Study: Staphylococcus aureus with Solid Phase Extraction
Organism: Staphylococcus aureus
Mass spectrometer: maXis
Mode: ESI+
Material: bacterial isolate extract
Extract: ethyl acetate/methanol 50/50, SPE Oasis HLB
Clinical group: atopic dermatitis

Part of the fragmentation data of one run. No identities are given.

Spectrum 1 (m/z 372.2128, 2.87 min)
155.0816: 35, 183.1440: 53, 190.1438: 35, 211.1450: 47, 212.1029: 50, 217.1269: 46, 218.1015: 35, 230.1136: 100, 231.1132: 55, 286.1740: 64

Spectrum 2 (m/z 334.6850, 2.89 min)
86.0965: 13, 167.0810: 12, 201.1232: 100, 202.1272: 18, 212.1029: 32, 229.1180: 14, 229.1550: 72, 230.1606: 8, 326.1618: 10, 333.1277: 9

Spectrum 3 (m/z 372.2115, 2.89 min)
169.1118: 91, 187.1069: 100, 213.0833: 43, 214.1337: 96, 230.1048: 97, 278.1555: 57, 286.1690: 73, 286.1971: 39, 337.2083: 52, 365.2124: 44

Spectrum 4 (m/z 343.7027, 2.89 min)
120.0757: 7, 186.1289: 7, 197.0991: 13, 214.1322: 24, 229.1180: 8, 229.1541: 100, 230.1555: 12, 266.1638: 6, 278.1559: 9, 311.1853: 11

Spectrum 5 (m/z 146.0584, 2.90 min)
118.0412: 28, 118.0637: 100, 118.1044: 12

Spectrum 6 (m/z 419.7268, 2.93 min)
155.0820: 6, 183.1481: 19, 213.0876: 17, 217.1362: 18, 230.1114: 100, 231.1139: 20, 245.1281: 11, 337.2296: 16, 365.2173: 14, 366.2305: 7

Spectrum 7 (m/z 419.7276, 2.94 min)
183.1468: 8, 213.0864: 7, 217.1343: 6, 230.1120: 100, 231.1098: 10, 245.1296: 11, 246.1273: 5, 252.1289: 6, 365.2190: 16, 399.2000: 7

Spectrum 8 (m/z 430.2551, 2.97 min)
101.0694: 30, 104.0478: 20, 120.0799: 29, 170.1065: 19, 183.1485: 20, 217.1337: 100, 230.1149: 69, 245.1285: 73, 335.1966: 20, 401.2117: 27

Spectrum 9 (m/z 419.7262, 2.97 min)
155.0813: 5, 183.1469: 11, 217.1283: 6, 230.1118: 100, 231.1142: 10, 240.1675: 6, 245.1263: 7, 337.2140: 6, 365.2131: 10, 366.2253: 8

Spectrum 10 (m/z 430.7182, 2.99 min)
216.1246: 59, 217.1339: 100, 230.1099: 29, 231.1186: 22, 245.1294: 93, 246.1277: 17, 303.0425: 15, 359.2099: 50, 391.2257: 18, 430.7180: 19

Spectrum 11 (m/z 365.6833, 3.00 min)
116.0662: 32, 125.0678: 23, 132.1001: 16, 147.1153: 15, 203.1042: 19, 215.0826: 15, 229.1542: 48, 230.1576: 34, 241.1317: 21, 244.1639: 100

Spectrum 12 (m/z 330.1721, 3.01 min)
102.0526: 67, 118.0857: 89, 120.0800: 35, 169.0978: 100, 199.1113: 37, 217.1321: 35, 229.1151: 38, 245.1260: 31, 246.1210: 26, 298.1579: 62

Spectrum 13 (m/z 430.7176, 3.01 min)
133.0204: 27, 136.0783: 29, 211.1466: 29, 217.1292: 100, 243.1353: 28, 245.1309: 42, 299.1803: 29, 359.2074: 59, 387.2112: 40, 430.7205: 28

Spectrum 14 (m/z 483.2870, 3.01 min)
101.0692: 6, 183.1490: 10, 187.1364: 6, 211.1469: 10, 215.1374: 100, 216.1386: 7, 294.1765: 6, 316.1860: 12, 391.2352: 7, 444.2411: 6

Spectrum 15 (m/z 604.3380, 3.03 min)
183.1460: 11, 226.1190: 18, 248.1216: 27, 340.1598: 14, 409.2408: 9, 425.2509: 9, 453.2454: 9, 555.3126: 100, 556.3095: 39, 557.3129: 10

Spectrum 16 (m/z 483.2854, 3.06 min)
86.0990: 8, 120.0801: 7, 211.1462: 27, 212.0989: 7, 215.1365: 100, 216.1395: 14, 312.1932: 11, 316.1847: 7, 365.2167: 7, 421.2766: 11

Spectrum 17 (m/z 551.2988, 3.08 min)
86.0920: 11, 200.1401: 100, 215.1404: 35, 222.1198: 14, 228.1313: 98, 229.1416: 23, 250.1158: 41, 325.1827: 15, 326.2083: 69, 437.7406: 11

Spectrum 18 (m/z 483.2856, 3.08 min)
169.1371: 8, 183.1507: 13, 198.1298: 8, 211.1486: 6, 215.1370: 100, 216.1400: 19, 264.1354: 11, 316.1873: 25, 317.1876: 7, 391.2281: 10

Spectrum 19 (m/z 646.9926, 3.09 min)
195.1081: 17, 226.1192: 25, 235.1147: 25, 266.1249: 34, 296.1580: 19, 323.1683: 32, 331.1595: 38, 363.1717: 22, 428.2148: 100, 429.2155: 18

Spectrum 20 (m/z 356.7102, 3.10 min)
99.0948: 6, 145.0488: 6, 195.1313: 6, 217.1330: 9, 229.1523: 100, 230.1527: 24, 235.1123: 7, 240.1535: 11, 308.1022: 6, 337.2013: 11

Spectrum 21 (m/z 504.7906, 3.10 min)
86.0965: 5, 133.0602: 4, 213.0840: 5, 226.1161: 9, 230.1112: 100, 231.1165: 12, 232.1234: 4, 325.1964: 4, 339.1932: 5, 468.2351: 6

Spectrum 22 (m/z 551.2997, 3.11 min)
166.0863: 22, 183.1560: 19, 200.1380: 100, 215.1374: 34, 217.1211: 18, 222.1240: 16, 228.1334: 66, 239.1366: 18, 250.1189: 30, 326.2051: 67

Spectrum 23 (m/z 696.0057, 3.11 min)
195.1131: 20, 235.1127: 22, 278.1537: 15, 285.1024: 20, 296.1586: 23, 323.1693: 22, 331.1605: 33, 363.1776: 22, 428.2116: 100, 429.2179: 19

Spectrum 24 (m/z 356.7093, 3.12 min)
132.0969: 3, 153.1051: 5, 180.0792: 4, 183.1241: 5, 229.1534: 100, 230.1574: 18, 240.1439: 14, 291.1640: 7, 300.1700: 3, 337.1938: 7

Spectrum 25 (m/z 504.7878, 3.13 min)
169.1311: 13, 173.1252: 9, 217.0829: 8, 226.1187: 11, 230.1124: 100, 231.1189: 10, 232.1160: 11, 242.1593: 10, 325.1851: 9, 468.2347: 11

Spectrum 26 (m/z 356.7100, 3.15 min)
141.1053: 7, 183.1467: 6, 217.1414: 6, 223.1140: 14, 229.1537: 100, 230.1575: 10, 240.1368: 13, 250.1359: 5, 295.1418: 6, 300.1828: 6

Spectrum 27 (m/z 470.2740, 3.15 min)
155.0815: 11, 162.0877: 12, 226.1186: 15, 229.1532: 100, 230.1563: 15, 245.1274: 13, 279.1684: 16, 404.7320: 17, 439.2681: 10, 470.2780: 12

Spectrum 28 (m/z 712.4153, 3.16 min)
215.1378: 37, 217.1406: 32, 228.1325: 20, 245.1281: 48, 393.9741: 20, 409.2202: 21, 428.2165: 29, 440.2551: 22, 710.4013: 20, 712.4156: 100

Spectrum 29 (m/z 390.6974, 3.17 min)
143.1178: 58, 171.1139: 100, 172.1144: 13, 227.1177: 15, 267.0952: 12, 300.1563: 9, 344.1835: 14, 356.1569: 16, 366.1605: 13, 382.1757: 14

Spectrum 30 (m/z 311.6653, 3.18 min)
116.0677: 100, 120.0848: 10, 136.0759: 31, 217.1338: 36, 235.1387: 11, 240.1314: 17, 245.1252: 20, 246.1288: 13, 263.1384: 22, 264.1435: 14

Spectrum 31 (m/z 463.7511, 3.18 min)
102.0495: 13, 120.0805: 15, 197.1261: 19, 217.1340: 31, 229.1606: 12, 242.1366: 15, 245.1119: 100, 246.1248: 17, 294.1794: 15, 455.2720: 13

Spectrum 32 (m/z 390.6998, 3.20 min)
116.0723: 29, 143.1171: 82, 171.0852: 18, 171.1133: 100, 172.1142: 20, 179.9978: 18, 217.1228: 21, 227.0949: 47, 344.1771: 22, 382.1659: 26

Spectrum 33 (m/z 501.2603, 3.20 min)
173.1233: 3, 213.0844: 6, 230.1128: 100, 231.1133: 9, 233.1281: 5, 240.1685: 3, 245.1271: 5, 252.1346: 4, 261.1254: 5, 337.2206: 10

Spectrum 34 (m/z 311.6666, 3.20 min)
116.0530: 28, 116.0707: 87, 117.0769: 21, 120.0779: 18, 217.1458: 29, 236.1394: 19, 237.9808: 21, 245.1626: 23, 263.1375: 100, 273.1693: 18

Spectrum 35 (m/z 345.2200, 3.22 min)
110.0689: 28, 116.0686: 13, 178.1309: 16, 223.1532: 39, 224.1555: 5, 229.1518: 100, 230.1558: 18, 234.1152: 5, 251.1488: 71, 252.1560: 14

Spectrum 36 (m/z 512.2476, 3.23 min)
136.0771: 46, 173.1297: 100, 217.1278: 36, 230.1085: 51, 250.0944: 37, 261.1215: 49, 263.1501: 41, 357.1874: 43, 502.2689: 52, 512.2441: 72

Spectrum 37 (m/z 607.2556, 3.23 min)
183.1439: 10, 244.1271: 6, 326.2080: 9, 344.1407: 6, 403.1438: 7, 417.1686: 20, 604.3281: 7, 605.1968: 6, 605.3501: 6, 607.2579: 100

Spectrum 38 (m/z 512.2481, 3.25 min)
116.0694: 22, 173.1278: 100, 201.1239: 47, 215.1374: 39, 226.1181: 25, 237.1213: 16, 261.1186: 24, 318.1488: 14, 453.2385: 13, 512.2464: 22

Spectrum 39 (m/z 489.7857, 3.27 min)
173.1285: 16, 201.1267: 11, 226.1183: 6, 229.1528: 42, 326.2067: 100, 327.2101: 22, 340.1640: 14, 437.2197: 6, 453.2381: 18, 454.2449: 6

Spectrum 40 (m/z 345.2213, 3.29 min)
116.0694: 30, 183.1499: 22, 223.1527: 32, 229.1512: 89, 230.1519: 14, 234.1208: 17, 251.1492: 100, 252.1478: 16, 255.1719: 19, 328.1475: 12

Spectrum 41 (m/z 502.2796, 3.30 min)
86.0985: 29, 173.1262: 100, 201.1218: 52, 215.1379: 86, 226.1198: 36, 229.1648: 43, 230.1143: 43, 308.2028: 29, 331.1526: 32, 427.2341: 25

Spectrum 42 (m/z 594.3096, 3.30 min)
212.1031: 30, 217.1331: 24, 245.1330: 31, 246.1296: 20, 263.1401: 25, 264.1465: 21, 317.1475: 100, 318.1331: 31, 319.1435: 26, 507.2498: 21

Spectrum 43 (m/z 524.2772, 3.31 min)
171.1468: 77, 199.1449: 100, 217.1324: 17, 245.1121: 16, 379.1971: 18, 395.1533: 13, 425.2104: 42, 425.7068: 23, 426.2129: 13, 508.2387: 14

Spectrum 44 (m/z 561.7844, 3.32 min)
136.0748: 27, 217.1320: 35, 230.1141: 47, 235.1427: 100, 245.1271: 21, 263.1378: 94, 346.1569: 17, 360.1975: 14, 527.2971: 26, 561.7851: 23

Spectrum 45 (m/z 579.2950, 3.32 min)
167.0754: 10, 212.0957: 14, 229.1534: 100, 230.1089: 14, 230.1540: 14, 287.1329: 14, 343.1998: 9, 440.2519: 27, 441.2527: 11, 534.2103: 13

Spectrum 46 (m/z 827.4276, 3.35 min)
217.0784: 26, 229.1535: 76, 230.1135: 100, 230.1575: 34, 245.1263: 27, 337.2292: 35, 440.2523: 58, 581.9255: 26, 594.3340: 41, 693.9395: 26

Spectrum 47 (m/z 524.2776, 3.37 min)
171.1173: 23, 171.1509: 42, 199.1436: 44, 200.1442: 14, 229.1534: 100, 230.1538: 11, 245.1129: 18, 425.2060: 59, 425.7100: 33, 508.2431: 16

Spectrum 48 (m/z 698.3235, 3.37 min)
183.1476: 19, 185.0918: 21, 217.0811: 88, 229.1529: 100, 309.1417: 26, 462.2314: 23, 484.2065: 22, 553.3380: 28, 555.2548: 23, 575.3175: 23

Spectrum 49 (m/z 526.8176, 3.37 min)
171.1148: 13, 171.1451: 17, 199.1492: 12, 229.1530: 100, 230.1566: 19, 336.2014: 11, 425.2124: 17, 426.2094: 12, 523.3284: 14, 526.8100: 47

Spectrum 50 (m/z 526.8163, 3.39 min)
116.0724: 6, 171.1463: 9, 172.1505: 7, 199.1447: 9, 217.1305: 12, 229.1549: 100, 230.1579: 14, 296.1928: 6, 376.2214: 7, 526.8160: 8

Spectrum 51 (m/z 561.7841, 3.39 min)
136.0808: 27, 217.1341: 39, 230.1101: 42, 235.1416: 85, 236.1460: 31, 246.1197: 21, 263.1347: 100, 264.1366: 30, 430.7171: 30, 527.3006: 39

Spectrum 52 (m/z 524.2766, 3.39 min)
116.0715: 27, 147.0630: 17, 171.1130: 25, 171.1506: 46, 229.1532: 100, 382.1711: 23, 412.7531: 20, 425.7113: 26, 426.2019: 26, 441.7675: 20

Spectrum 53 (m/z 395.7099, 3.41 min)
117.0754: 28, 118.0847: 42, 217.1309: 54, 229.1500: 56, 233.1234: 100, 245.1297: 30, 261.1148: 69, 274.1670: 29, 383.2401: 42, 390.1693: 30

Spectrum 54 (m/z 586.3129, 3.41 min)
217.0939: 46, 230.0990: 46, 235.1422: 78, 246.1350: 40, 252.1295: 42, 263.1386: 78, 277.1152: 35, 284.1275: 39, 301.1530: 100, 302.1478: 62

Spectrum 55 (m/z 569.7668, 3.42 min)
116.0694: 39, 195.1216: 25, 217.1417: 24, 229.1212: 24, 229.1528: 34, 230.1138: 100, 245.1395: 57, 279.1764: 30, 376.2137: 51, 473.2749: 58

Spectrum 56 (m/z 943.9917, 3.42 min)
235.1384: 14, 244.1635: 11, 286.1770: 12, 346.1458: 13, 394.1919: 13, 440.2597: 15, 442.2578: 12, 649.3821: 13, 747.3898: 21, 943.9837: 100

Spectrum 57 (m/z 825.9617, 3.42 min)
226.1144: 41, 245.8907: 100, 263.8986: 51, 295.0852: 39, 344.9248: 41, 410.1161: 40, 468.8885: 40, 581.9430: 38, 624.2479: 41, 693.9489: 48

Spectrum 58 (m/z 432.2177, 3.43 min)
76.0386: 14, 120.0803: 100, 121.0791: 8, 187.0487: 14, 213.1587: 15, 217.1349: 12, 223.1097: 28, 227.1056: 12, 301.1520: 8, 397.2062: 15

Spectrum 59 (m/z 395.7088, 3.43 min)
120.0777: 38, 151.0788: 25, 155.0659: 31, 207.1238: 30, 229.1541: 100, 237.1288: 44, 284.1435: 33, 350.2177: 35, 383.2256: 26, 390.1788: 31

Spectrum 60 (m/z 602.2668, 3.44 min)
116.0725: 83, 167.0786: 50, 218.1354: 58, 219.1402: 38, 245.1246: 100, 316.1600: 36, 360.1868: 91, 361.2030: 57, 487.1940: 75, 488.2027: 40

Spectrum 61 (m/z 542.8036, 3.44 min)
169.1284: 20, 197.1251: 14, 263.1395: 53, 320.9181: 17, 360.1925: 100, 361.1904: 62, 395.2696: 19, 439.2099: 17, 453.9449: 14, 459.2617: 14

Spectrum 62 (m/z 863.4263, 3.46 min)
110.0677: 20, 183.1500: 21, 226.1194: 52, 227.1036: 27, 230.1145: 22, 327.1862: 19, 443.7373: 20, 456.2738: 20, 548.2711: 25, 863.4336: 100

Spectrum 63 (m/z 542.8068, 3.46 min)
225.0559: 18, 245.1105: 25, 263.1426: 27, 339.9813: 17, 360.1175: 25, 360.1890: 100, 428.1826: 17, 459.2417: 20, 485.3930: 17, 496.2976: 22

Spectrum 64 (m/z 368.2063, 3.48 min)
116.0688: 100, 120.0777: 16, 136.0767: 12, 185.1647: 9, 186.1585: 7, 210.0854: 6, 213.1660: 7, 217.1307: 18, 245.1218: 10, 315.1984: 7

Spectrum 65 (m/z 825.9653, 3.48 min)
116.0657: 12, 183.1487: 16, 230.1181: 13, 263.9034: 20, 268.0921: 13, 278.1412: 13, 300.1891: 14, 693.9439: 18, 822.4552: 12, 825.9720: 100

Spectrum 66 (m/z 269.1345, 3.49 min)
245.0460: 17, 248.8161: 5, 249.2424: 11, 269.1356: 100

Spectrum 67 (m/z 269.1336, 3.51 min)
98.0246: 11, 127.1472: 8, 137.1323: 6, 197.9809: 4, 212.0876: 10, 223.1326: 9, 252.1298: 8, 267.1571: 6, 269.1313: 100

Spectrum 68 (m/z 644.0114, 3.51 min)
116.0694: 43, 213.1198: 63, 227.0905: 32, 245.1257: 37, 317.6625: 31, 319.2240: 39, 344.1468: 33, 360.1953: 39, 471.2372: 30, 644.0054: 100

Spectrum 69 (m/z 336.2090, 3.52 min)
86.0949: 35, 120.0792: 100, 132.1012: 63, 171.1478: 47, 195.1106: 41, 199.1418: 46, 217.1317: 11, 279.1674: 18, 296.1983: 21, 314.1914: 12

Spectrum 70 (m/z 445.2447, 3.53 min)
136.0766: 43, 217.1316: 19, 229.1563: 81, 235.1420: 100, 245.1266: 30, 263.1365: 68, 286.1740: 34, 383.2272: 39, 384.2315: 22, 399.1988: 26

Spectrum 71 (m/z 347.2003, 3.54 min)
171.1493: 100, 188.0641: 12, 195.0815: 15, 199.1459: 39, 200.1466: 24, 221.1241: 12, 235.0971: 15, 245.1376: 16, 285.1156: 14, 287.1746: 12

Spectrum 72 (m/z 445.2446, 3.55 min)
136.0752: 34, 217.1326: 33, 229.1523: 100, 235.1411: 98, 245.1254: 55, 263.1386: 77, 286.1793: 35, 383.2282: 77, 384.2287: 22, 399.2020: 21

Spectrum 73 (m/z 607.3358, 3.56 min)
183.1420: 10, 185.1676: 15, 213.1416: 6, 213.1635: 8, 230.1124: 100, 231.1179: 33, 331.1955: 6, 337.2295: 13, 376.2239: 16, 594.3023: 7

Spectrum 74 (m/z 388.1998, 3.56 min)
98.0619: 31, 118.0834: 30, 171.1460: 100, 172.1384: 29, 199.1427: 81, 233.0901: 25, 300.0986: 31, 300.1880: 32, 354.1328: 36, 359.6679: 29

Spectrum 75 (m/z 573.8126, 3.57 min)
171.1482: 63, 172.1507: 14, 199.1424: 100, 230.1107: 12, 344.1784: 20, 366.1650: 11, 474.7419: 85, 475.2491: 32, 480.2607: 15, 508.2451: 17

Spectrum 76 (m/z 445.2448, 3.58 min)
136.0747: 19, 173.1283: 22, 217.1338: 19, 229.1538: 100, 235.1434: 90, 245.1276: 23, 263.1367: 61, 264.1405: 17, 383.2276: 46, 384.2234: 16

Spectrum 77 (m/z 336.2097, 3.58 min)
120.0819: 100, 132.0995: 82, 169.1327: 23, 171.1479: 90, 195.1094: 25, 199.1429: 37, 200.1493: 31, 212.1354: 18, 218.1425: 19, 296.1996: 29

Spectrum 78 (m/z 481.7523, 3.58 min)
120.0827: 35, 169.0989: 13, 171.1138: 13, 200.1098: 14, 218.1387: 12, 223.1068: 100, 227.1056: 16, 245.1309: 32, 326.1682: 39, 387.2345: 17

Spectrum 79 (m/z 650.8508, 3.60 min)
183.1496: 7, 201.1231: 19, 213.0875: 6, 230.1127: 100, 231.1136: 9, 232.1221: 7, 300.1888: 13, 365.2161: 9, 463.2556: 14, 594.3284: 8

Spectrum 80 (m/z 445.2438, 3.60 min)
169.1345: 29, 183.1560: 28, 201.1226: 41, 233.1339: 24, 235.1466: 100, 261.1305: 25, 263.1396: 62, 286.1848: 25, 371.2130: 25, 383.2186: 56

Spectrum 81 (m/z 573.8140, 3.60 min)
120.0775: 42, 171.1446: 54, 197.0913: 64, 199.1405: 100, 229.1579: 85, 230.1142: 72, 289.1580: 52, 344.1603: 44, 344.1804: 51, 527.2822: 44

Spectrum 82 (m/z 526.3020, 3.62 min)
171.0876: 17, 181.0975: 15, 199.0839: 18, 215.1356: 26, 227.1523: 15, 228.1585: 31, 229.1540: 23, 312.1664: 15, 395.2239: 24, 526.3012: 100

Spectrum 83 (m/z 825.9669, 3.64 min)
197.1298: 11, 244.1229: 11, 245.1182: 14, 307.1291: 8, 449.9162: 12, 581.9306: 14, 583.9460: 10, 693.9362: 12, 788.7210: 8, 825.9661: 100

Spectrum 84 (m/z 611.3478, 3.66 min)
197.1266: 15, 201.1197: 5, 245.1135: 100, 246.1187: 16, 247.1194: 8, 296.2009: 10, 373.1667: 10, 395.2589: 6, 486.2635: 4, 583.3188: 4

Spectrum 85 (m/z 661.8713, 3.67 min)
101.0732: 12, 245.1124: 100, 246.1222: 18, 275.0408: 11, 298.1816: 30, 343.1720: 13, 472.2915: 15, 491.1898: 12, 496.3239: 12, 583.3350: 13

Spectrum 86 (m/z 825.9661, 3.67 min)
187.0897: 7, 256.9565: 10, 263.8951: 10, 268.8650: 10, 314.1512: 9, 337.9021: 10, 510.2680: 8, 562.9517: 7, 581.9335: 13, 825.9697: 100

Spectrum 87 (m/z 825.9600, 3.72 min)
243.9046: 16, 266.8873: 16, 357.0219: 17, 391.9388: 16, 486.2162: 14, 581.9300: 14, 693.9331: 22, 695.9399: 20, 823.3549: 15, 825.9684: 100

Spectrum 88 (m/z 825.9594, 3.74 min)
173.0618: 10, 229.9575: 14, 335.2686: 12, 460.2593: 12, 480.4457: 10, 583.9221: 10, 623.2062: 13, 677.9519: 18, 693.9462: 12, 825.9660: 100

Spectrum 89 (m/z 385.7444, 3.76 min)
120.0810: 44, 132.1001: 100, 169.1338: 63, 171.1529: 25, 197.1245: 25, 199.1448: 67, 217.1299: 34, 279.1638: 40, 298.2037: 60, 342.1883: 42

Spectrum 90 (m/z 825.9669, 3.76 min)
197.1242: 21, 229.1109: 21, 230.1152: 31, 296.1958: 20, 344.1798: 81, 583.3364: 19, 626.3554: 27, 725.4158: 100, 726.4190: 25, 825.9637: 92

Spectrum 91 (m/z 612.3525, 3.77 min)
199.1386: 32, 217.0786: 22, 245.1230: 39, 253.1255: 22, 255.0917: 21, 342.1799: 43, 344.1808: 100, 345.1840: 27, 463.2922: 24, 496.2469: 24

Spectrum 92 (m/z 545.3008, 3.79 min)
173.1270: 78, 201.1238: 69, 229.1526: 100, 245.1295: 35, 286.1744: 28, 300.1922: 36, 301.1892: 25, 383.2308: 52, 463.2705: 29, 530.3009: 34

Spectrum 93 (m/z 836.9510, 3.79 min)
169.1348: 29, 197.1235: 53, 199.1016: 23, 215.1355: 30, 230.1158: 100, 331.1586: 42, 344.1648: 27, 344.1831: 32, 363.2036: 32, 651.7351: 27

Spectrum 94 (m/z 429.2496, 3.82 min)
144.0524: 25, 158.0816: 44, 160.9385: 28, 171.0911: 50, 229.1531: 30, 239.0871: 23, 298.1698: 81, 312.1756: 30, 317.1613: 29, 429.2484: 100

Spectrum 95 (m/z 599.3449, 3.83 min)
116.0668: 19, 197.1281: 19, 223.0397: 18, 263.1310: 20, 322.1066: 20, 360.1926: 35, 407.1986: 22, 427.2416: 21, 473.2766: 100, 474.2650: 65

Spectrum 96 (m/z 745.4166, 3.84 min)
155.0623: 24, 169.1315: 26, 229.1502: 100, 245.1221: 38, 330.1079: 21, 410.2406: 26, 437.2039: 29, 518.6608: 20, 607.3276: 21, 690.9980: 26

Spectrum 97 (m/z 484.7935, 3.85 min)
86.0986: 33, 132.1022: 100, 195.1073: 24, 199.1032: 20, 229.1516: 20, 279.1703: 40, 298.1647: 30, 345.7000: 26, 395.2271: 22, 473.2751: 41

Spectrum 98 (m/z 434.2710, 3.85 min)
86.0917: 18, 169.1336: 28, 195.1115: 25, 197.1260: 46, 198.1339: 21, 295.1881: 18, 296.2017: 38, 377.2337: 15, 395.2614: 100, 396.2695: 20

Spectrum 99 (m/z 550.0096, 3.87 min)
89.0481: 83, 116.0680: 84, 195.1080: 77, 200.1275: 92, 229.1501: 89, 307.0777: 68, 341.1181: 100, 374.1666: 78, 438.1546: 90, 533.2264: 90

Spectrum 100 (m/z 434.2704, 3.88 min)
86.0936: 39, 120.0795: 43, 132.1004: 100, 169.1326: 24, 197.1287: 38, 279.1708: 40, 296.1944: 85, 376.2239: 23, 393.2486: 25, 395.2591: 66

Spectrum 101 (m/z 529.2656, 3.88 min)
177.1022: 14, 227.1198: 51, 229.1519: 24, 245.1163: 22, 255.1126: 60, 256.1164: 28, 283.1041: 100, 284.1033: 24, 326.1887: 17, 326.2846: 14

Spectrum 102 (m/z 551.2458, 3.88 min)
98.0612: 31, 133.9684: 47, 202.1459: 30, 237.1079: 38, 367.2082: 42, 438.1730: 30, 439.1594: 42, 529.1608: 28, 534.2487: 31, 551.2396: 100

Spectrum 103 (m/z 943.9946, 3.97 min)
168.0874: 8, 229.1486: 8, 295.1334: 9, 304.1226: 9, 309.1672: 8, 344.1885: 10, 455.2571: 8, 526.5811: 10, 661.2599: 8, 943.9915: 100

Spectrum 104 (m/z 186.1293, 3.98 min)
122.1015: 8, 127.0737: 15, 129.9530: 9, 145.1031: 12, 163.1158: 100, 164.1086: 18, 168.1464: 14, 181.1278: 10, 182.1221: 18, 186.1286: 58

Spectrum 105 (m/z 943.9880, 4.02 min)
169.1360: 13, 200.1292: 10, 304.0941: 10, 312.1564: 12, 342.1780: 22, 344.1836: 30, 358.2083: 11, 458.2385: 12, 791.3026: 10, 943.9931: 100

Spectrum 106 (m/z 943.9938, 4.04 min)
294.0996: 13, 344.1681: 18, 365.0084: 10, 382.1332: 10, 434.1794: 11, 512.2316: 10, 608.2488: 12, 620.3249: 15, 905.4470: 15, 943.9883: 100

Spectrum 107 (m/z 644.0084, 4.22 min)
185.0911: 16, 251.1970: 16, 282.0789: 10, 322.0798: 10, 336.9509: 11, 355.1649: 10, 360.1693: 10, 379.1121: 11, 414.2897: 10, 644.0112: 100

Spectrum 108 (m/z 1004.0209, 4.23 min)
245.1162: 13, 258.1837: 11, 314.1876: 10, 446.2023: 8, 491.7054: 12, 848.2878: 9, 943.4393: 8, 943.9977: 100, 945.0045: 27, 1001.4199: 8

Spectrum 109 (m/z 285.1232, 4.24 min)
85.0986: 20, 103.0680: 12, 189.0899: 19, 204.0528: 15, 215.1999: 18, 225.0645: 13, 239.1200: 30, 247.2430: 19, 263.0233: 14, 285.1206: 100

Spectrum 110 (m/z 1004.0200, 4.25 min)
80.9471: 29, 173.0947: 12, 287.1398: 13, 438.1353: 12, 457.1267: 13, 607.1924: 13, 689.4048: 13, 940.9750: 12, 943.9831: 100, 944.9995: 25

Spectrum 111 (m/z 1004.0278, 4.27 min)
205.1096: 12, 266.1589: 12, 279.0735: 12, 463.0219: 13, 490.3000: 10, 926.9070: 10, 937.6696: 10, 943.9846: 100, 944.9886: 23, 950.7339: 19

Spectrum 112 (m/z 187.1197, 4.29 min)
102.9691: 22, 123.0811: 11, 163.0998: 15, 163.1171: 37, 165.1172: 17, 173.1186: 10, 187.1195: 100

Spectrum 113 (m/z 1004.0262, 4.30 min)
173.0788: 21, 307.1023: 29, 501.3158: 20, 535.0026: 18, 557.3199: 17, 600.7262: 13, 939.5854: 27, 943.9713: 100, 944.9903: 18, 966.2426: 13

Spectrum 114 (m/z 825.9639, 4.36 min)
222.1082: 6, 264.8860: 7, 319.9250: 6, 357.9164: 7, 469.9269: 10, 528.2676: 7, 581.9363: 6, 690.8508: 6, 693.9424: 7, 825.9662: 100

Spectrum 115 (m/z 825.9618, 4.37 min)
125.0203: 7, 155.0642: 8, 254.9709: 9, 266.8859: 12, 300.8502: 7, 337.9065: 7, 449.9076: 18, 668.3983: 8, 693.9395: 8, 825.9695: 100

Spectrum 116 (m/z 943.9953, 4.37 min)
177.0823: 10, 193.0933: 9, 263.0950: 7, 316.8333: 7, 349.1104: 9, 426.1990: 7, 476.3109: 8, 492.9994: 6, 810.3733: 7, 943.9948: 100

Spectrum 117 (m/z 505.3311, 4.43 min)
258.2777: 7, 260.0851: 12, 303.1913: 8, 469.1949: 7, 503.1930: 5, 505.3344: 100

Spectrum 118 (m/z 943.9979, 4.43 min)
191.0856: 8, 199.0911: 9, 306.7199: 8, 315.0786: 7, 490.8054: 10, 499.8805: 8, 644.0464: 10, 701.2267: 9, 830.3974: 10, 943.9930: 100
